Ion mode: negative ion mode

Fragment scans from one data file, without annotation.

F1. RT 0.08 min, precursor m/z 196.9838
130.9921 : 100
196.9837 : 62
50.7244 : 13
62.2421 : 10

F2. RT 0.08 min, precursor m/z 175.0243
87.0084 : 100
159.8999 : 69
129.8223 : 60
57.5077 : 53
51.5166 : 51
82.7024 : 50

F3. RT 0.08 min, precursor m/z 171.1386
171.1389 : 100
78.1129 : 16
168.0572 : 15

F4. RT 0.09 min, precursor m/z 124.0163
97.1823 : 100
111.1116 : 100
104.6529 : 98
84.5033 : 82
63.8175 : 82

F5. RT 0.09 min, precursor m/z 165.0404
149.0093 : 100
165.0405 : 17
151.0393 : 16
74.9906 : 11
150.0316 : 10
121.0291 : 8
65.0032 : 8
106.9096 : 6
150.8063 : 5

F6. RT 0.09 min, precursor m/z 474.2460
59.0138 : 100
436.8692 : 37
150.9890 : 35
354.7880 : 34

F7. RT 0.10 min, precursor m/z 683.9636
216.1702 : 100
296.7237 : 22
71.0053 : 21
418.4487 : 19
108.0178 : 19
107.0227 : 18
124.0469 : 18
71.0959 : 18

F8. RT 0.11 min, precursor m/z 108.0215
53.1413 : 100
70.0433 : 92
75.3357 : 78
94.4658 : 72
58.0348 : 68

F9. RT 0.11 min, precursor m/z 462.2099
216.6069 : 100
216.5781 : 57
59.0137 : 37
56.0453 : 34
404.6024 : 31
98.2755 : 29
93.7938 : 29
58.2118 : 27
93.5751 : 26

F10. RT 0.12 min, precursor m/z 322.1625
216.6265 : 100
97.0694 : 23
314.5518 : 21
314.0689 : 20
102.6872 : 19
146.5903 : 19
57.6009 : 18

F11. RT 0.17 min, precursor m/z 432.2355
221.2369 : 100
75.5112 : 73
104.1769 : 65
93.6603 : 61
114.7523 : 61
90.0438 : 56
64.6448 : 54

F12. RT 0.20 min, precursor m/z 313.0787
248.6241 : 100
254.9745 : 92
50.6938 : 85
122.7458 : 84
226.4731 : 84
78.4414 : 70

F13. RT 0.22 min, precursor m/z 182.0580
182.0585 : 100
165.9799 : 40
67.8155 : 39
93.9483 : 37

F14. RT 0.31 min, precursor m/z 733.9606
216.8614 : 100
374.2966 : 26
730.4376 : 25
476.5266 : 23
535.2490 : 20
108.9789 : 19

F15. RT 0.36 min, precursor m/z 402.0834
216.4382 : 100
216.4630 : 70
204.1407 : 44
194.5981 : 38
50.0972 : 38
250.5550 : 36
72.4804 : 35
169.6135 : 35
82.0936 : 34
53.5194 : 33
76.7291 : 33
60.1645 : 32

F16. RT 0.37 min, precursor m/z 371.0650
223.0285 : 100
149.0089 : 41
89.0427 : 33
100.8924 : 10

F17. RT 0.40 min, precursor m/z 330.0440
216.4885 : 100
58.7800 : 23
239.4199 : 23
179.6990 : 21
50.7583 : 21
285.1471 : 19

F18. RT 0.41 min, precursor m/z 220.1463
220.1464 : 100
205.1230 : 31
148.0527 : 10
206.1269 : 2
55.0361 : 1

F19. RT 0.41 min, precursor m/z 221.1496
221.1500 : 100
206.1265 : 25
148.0522 : 4
149.0558 : 4
205.1230 : 3

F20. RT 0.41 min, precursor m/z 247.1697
247.1695 : 100
59.0537 : 15
123.0969 : 13
100.0763 : 12

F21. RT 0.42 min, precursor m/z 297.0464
297.0467 : 100
149.0093 : 65
264.9841 : 31
281.0156 : 12
74.9911 : 5
82.9633 : 4
223.0252 : 4
190.0303 : 4
294.9817 : 4
238.9553 : 3
51.9389 : 3

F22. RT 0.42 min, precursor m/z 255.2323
219.8453 : 100
182.8588 : 27
208.9334 : 23
240.8707 : 13
255.2316 : 13
186.8555 : 11
164.9307 : 11
156.8942 : 10
99.9255 : 10
166.8470 : 9
174.9080 : 8
175.9092 : 7
58.9001 : 7
61.8971 : 6

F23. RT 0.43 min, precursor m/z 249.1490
249.1487 : 100
76.9965 : 45
103.4167 : 42
177.2897 : 35
78.3588 : 33
75.2889 : 32

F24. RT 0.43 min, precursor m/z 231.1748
231.1755 : 100
216.5172 : 29
53.0918 : 7
54.1642 : 7

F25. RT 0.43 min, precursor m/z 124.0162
67.0169 : 100
61.4481 : 86
58.1851 : 68

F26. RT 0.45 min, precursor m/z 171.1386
171.1390 : 100
125.0968 : 21
145.1219 : 16

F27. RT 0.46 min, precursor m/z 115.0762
99.9255 : 100
54.9241 : 34
51.8276 : 28

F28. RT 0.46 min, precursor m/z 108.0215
74.7853 : 100
57.0509 : 98
93.7289 : 89

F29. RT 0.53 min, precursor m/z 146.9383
70.2284 : 100
50.5426 : 99
107.9118 : 93
53.7480 : 91
54.2324 : 85

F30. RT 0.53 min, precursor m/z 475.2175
99.9255 : 100
199.8507 : 75
223.1664 : 74
260.7699 : 73
200.8188 : 63
167.0532 : 58

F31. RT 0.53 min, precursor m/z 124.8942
97.5033 : 100
77.5795 : 88
120.7803 : 84
92.3786 : 82
108.5913 : 82
58.2896 : 77

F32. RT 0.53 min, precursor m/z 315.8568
134.0372 : 100
222.0368 : 98
54.8991 : 66
165.0194 : 62
195.8019 : 50

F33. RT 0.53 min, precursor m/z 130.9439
115.9204 : 100
111.1903 : 40
104.1719 : 36
82.3532 : 36
74.1096 : 35
59.8082 : 34
97.8135 : 33
68.6127 : 32

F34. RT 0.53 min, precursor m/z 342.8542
313.0346 : 100
328.0600 : 80
91.9313 : 37
149.9368 : 27
221.9990 : 25
92.9288 : 21
192.9279 : 20
181.9686 : 19

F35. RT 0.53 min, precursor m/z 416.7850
224.7822 : 100
156.7207 : 70
129.1858 : 59
77.4911 : 56
51.1469 : 53
96.4651 : 52
103.6603 : 51

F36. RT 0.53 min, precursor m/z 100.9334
58.2892 : 100
56.9114 : 99
65.1510 : 91
67.8687 : 86
50.2814 : 82
86.6900 : 81

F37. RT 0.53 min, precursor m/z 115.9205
99.9257 : 100
115.9205 : 71
100.9258 : 6

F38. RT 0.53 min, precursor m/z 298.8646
191.8564 : 100
190.8588 : 82
93.2568 : 60
167.4871 : 56
224.6763 : 55
123.2584 : 51

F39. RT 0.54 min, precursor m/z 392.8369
217.5486 : 100
268.5203 : 29
127.0948 : 28
67.5767 : 25
56.3053 : 25
121.8658 : 24
84.5690 : 22

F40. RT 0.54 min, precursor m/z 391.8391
217.4409 : 100
262.4375 : 30
198.4942 : 29
101.4289 : 29
236.7627 : 26
372.0943 : 25
270.7978 : 25

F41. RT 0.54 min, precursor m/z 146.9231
106.1841 : 100
133.2928 : 84
72.1539 : 82
111.8923 : 77
52.3462 : 77

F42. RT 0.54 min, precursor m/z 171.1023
171.1020 : 100
125.0969 : 55
79.5652 : 37
99.3749 : 31
83.4038 : 29
51.8969 : 28
76.7074 : 26

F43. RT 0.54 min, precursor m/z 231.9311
221.1236 : 100
201.0224 : 46
98.0155 : 44
115.9209 : 41
178.9157 : 39

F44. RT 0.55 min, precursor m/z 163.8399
163.8400 : 100
119.0499 : 40
120.0533 : 7
136.9314 : 6
89.9253 : 6
61.9882 : 5
99.9253 : 4
96.9592 : 4

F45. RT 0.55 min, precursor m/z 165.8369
165.8369 : 100
151.0029 : 23
152.0109 : 21
123.0083 : 15
90.9233 : 11
108.0212 : 10
56.9110 : 9
162.1156 : 8
150.0315 : 8

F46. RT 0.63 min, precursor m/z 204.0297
204.0300 : 100
99.9256 : 14
54.1952 : 5
130.5801 : 5
118.7934 : 5

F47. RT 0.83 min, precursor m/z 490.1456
286.7865 : 100
224.7766 : 77
133.5186 : 75
73.8251 : 70
76.5429 : 67
97.6495 : 66
108.7122 : 65
158.0639 : 64
77.4442 : 60
91.7015 : 52

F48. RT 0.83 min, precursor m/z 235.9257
221.2888 : 100
178.6063 : 59
202.5570 : 47
78.3663 : 46
104.1752 : 46
54.0766 : 43

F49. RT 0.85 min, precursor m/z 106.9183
53.4203 : 100
60.5178 : 91
97.7948 : 90
66.0740 : 82
52.2144 : 81

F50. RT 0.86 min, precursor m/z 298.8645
218.7332 : 100
91.9313 : 76
83.1456 : 41
92.8574 : 36
190.4967 : 35
100.3909 : 34
57.2217 : 33
192.9446 : 33
60.4635 : 32
129.6921 : 32
95.8465 : 31

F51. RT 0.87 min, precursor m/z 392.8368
217.4818 : 100
217.4607 : 28
307.5625 : 27
82.5542 : 25
53.6820 : 25
51.7731 : 24
150.5111 : 23
78.6614 : 22

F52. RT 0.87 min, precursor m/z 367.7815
99.9257 : 100
217.0431 : 97
217.0649 : 92
190.8476 : 66
191.8565 : 63
111.8892 : 48
234.8797 : 47
97.0202 : 47
249.1001 : 40

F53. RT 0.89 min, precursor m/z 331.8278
164.5917 : 100
55.8737 : 91
53.0073 : 84
64.0743 : 82
200.3000 : 80

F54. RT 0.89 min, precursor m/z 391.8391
216.4990 : 100
104.1855 : 22
80.8735 : 22
50.3456 : 21
235.8575 : 21
124.6525 : 21
72.4158 : 21
104.0406 : 21
79.1810 : 20
84.6912 : 20
123.3924 : 19

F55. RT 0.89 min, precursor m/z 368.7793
217.0056 : 100
99.9259 : 40
176.1048 : 24
216.2183 : 23

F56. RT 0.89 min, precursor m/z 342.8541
313.0348 : 100
328.0584 : 75
91.9313 : 74
149.9366 : 73
217.8788 : 56
90.9334 : 55
92.9289 : 46
90.9235 : 39
193.9265 : 31
79.8960 : 20

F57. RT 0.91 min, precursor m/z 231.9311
217.3216 : 100
223.9832 : 28
127.7550 : 26
51.2951 : 26
58.5975 : 24
224.6803 : 24
58.6761 : 23
83.1923 : 23
81.3526 : 23

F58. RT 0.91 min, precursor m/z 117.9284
78.1704 : 100
59.7297 : 98
102.6120 : 90
56.7102 : 89
62.8649 : 86
79.6656 : 84
75.0094 : 83
55.9696 : 81

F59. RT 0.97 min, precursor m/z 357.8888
220.7028 : 100
335.2515 : 61
287.4085 : 57
220.6789 : 55
93.7343 : 55
51.5446 : 50
75.6598 : 45
78.7228 : 44
118.3260 : 44

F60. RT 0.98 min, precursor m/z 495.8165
216.1104 : 100
363.2921 : 24
69.0267 : 24
411.9439 : 22
165.1751 : 21
119.8877 : 20
